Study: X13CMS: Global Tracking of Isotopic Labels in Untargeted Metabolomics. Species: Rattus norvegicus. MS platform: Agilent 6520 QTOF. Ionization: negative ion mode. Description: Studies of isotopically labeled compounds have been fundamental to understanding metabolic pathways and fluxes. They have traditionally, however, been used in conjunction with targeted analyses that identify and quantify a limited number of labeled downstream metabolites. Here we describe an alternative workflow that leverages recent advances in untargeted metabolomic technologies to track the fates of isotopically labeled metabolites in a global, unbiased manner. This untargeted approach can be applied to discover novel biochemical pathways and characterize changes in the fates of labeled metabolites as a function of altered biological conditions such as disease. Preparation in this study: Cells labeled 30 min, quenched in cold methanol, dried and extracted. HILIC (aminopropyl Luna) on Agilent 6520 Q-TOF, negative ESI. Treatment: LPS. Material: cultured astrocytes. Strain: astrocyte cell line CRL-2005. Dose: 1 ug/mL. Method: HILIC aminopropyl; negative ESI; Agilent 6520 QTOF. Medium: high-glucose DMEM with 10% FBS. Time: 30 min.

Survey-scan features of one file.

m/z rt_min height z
499.048 15.09 1.2e4 1
521.029 15.09 8.4e3 1
174.044 15.09 6.4e3 -
366.073 15.09 6.0e3 -
466.120 15.09 4.8e3 -
286.976 15.09 3.8e3 -
296.046 15.09 3.0e3 -
491.086 15.09 3.0e3 -
353.140 15.10 4.9e3 -
396.016 15.10 4.3e3 -
602.147 15.10 4.2e3 -
265.079 15.10 3.5e3 -
616.115 15.10 3.2e3 -
432.128 15.10 3.1e3 -
343.969 15.10 2.9e3 -
198.086 15.10 2.6e3 -
688.945 15.10 2.5e3 -
271.078 15.12 8.9e3 -
287.139 15.12 6.3e3 2
513.068 15.12 3.2e3 -
638.948 15.12 2.7e3 -
417.997 15.13 1.0e4 -
272.117 15.13 7.6e3 2
543.012 15.13 5.3e3 -
564.992 15.13 5.1e3 -
280.131 15.13 4.7e3 2
328.960 15.15 1.2e4 -
239.923 15.15 1.2e4 -
386.919 15.15 9.1e3 -
241.920 15.15 9.0e3 -
299.878 15.15 8.5e3 -
297.881 15.15 8.1e3 -
152.882 15.15 7.1e3 -
475.956 15.15 6.7e3 -
330.958 15.15 6.1e3 -
274.123 15.17 1.0e4 2
357.836 15.17 8.4e3 -
150.886 15.17 7.1e3 -
415.794 15.17 4.9e3 -
210.842 15.17 4.2e3 -
388.918 15.17 4.1e3 -
208.844 15.17 3.6e3 -
325.167 15.17 2.6e3 -
96.922 15.18 6.2e3 -
332.170 15.18 5.7e3 2
222.132 15.18 3.8e3 -
176.983 15.18 2.8e3 -
74.962 15.18 2.5e3 -
172.014 15.20 5.7e3 -
174.020 15.20 3.4e3 -
263.967 15.20 2.6e3 -
91.051 15.20 2.4e3 -
271.084 15.21 9.4e3 -
102.956 15.21 9.0e3 -
167.063 15.21 5.3e3 -
145.998 15.21 4.7e3 -
320.971 15.21 4.1e3 -
194.988 15.21 3.9e3 -
104.954 15.21 3.2e3 -
191.994 15.21 3.1e3 -
184.072 15.21 2.6e3 -
256.933 15.23 5.9e3 -
427.983 15.23 4.5e3 -
402.975 15.23 3.9e3 -
266.962 15.23 2.7e3 -
209.002 15.24 6.7e3 -
198.068 15.24 6.7e3 -
340.934 15.24 6.3e3 -
212.066 15.24 6.1e3 -
278.060 15.24 4.9e3 -
258.929 15.24 4.1e3 -
471.107 15.24 3.9e3 -
348.964 15.24 3.6e3 -
362.066 15.24 3.1e3 -
171.031 15.24 3.1e3 -
430.968 15.24 3.0e3 -
484.978 15.24 2.9e3 -
639.989 15.24 2.6e3 -
291.005 15.26 1.2e4 -
338.935 15.26 9.0e3 -
422.939 15.26 4.9e3 -
117.975 15.26 4.3e3 -
591.981 15.26 3.9e3 -
314.125 15.26 3.9e3 -
803.989 15.26 2.9e3 -
512.970 15.26 2.9e3 -
207.012 15.26 2.8e3 -
721.987 15.26 2.8e3 -
594.971 15.26 2.8e3 -
208.007 15.26 2.6e3 -
373.008 15.28 1.3e4 -
455.010 15.28 1.0e4 -
442.065 15.28 6.4e3 -
410.985 15.28 6.0e3 -
591.024 15.28 3.6e3 -
444.065 15.28 3.1e3 -
280.066 15.28 2.5e3 -
537.013 15.29 1.0e4 -
427.018 15.29 1.0e4 -
509.020 15.29 8.5e3 -
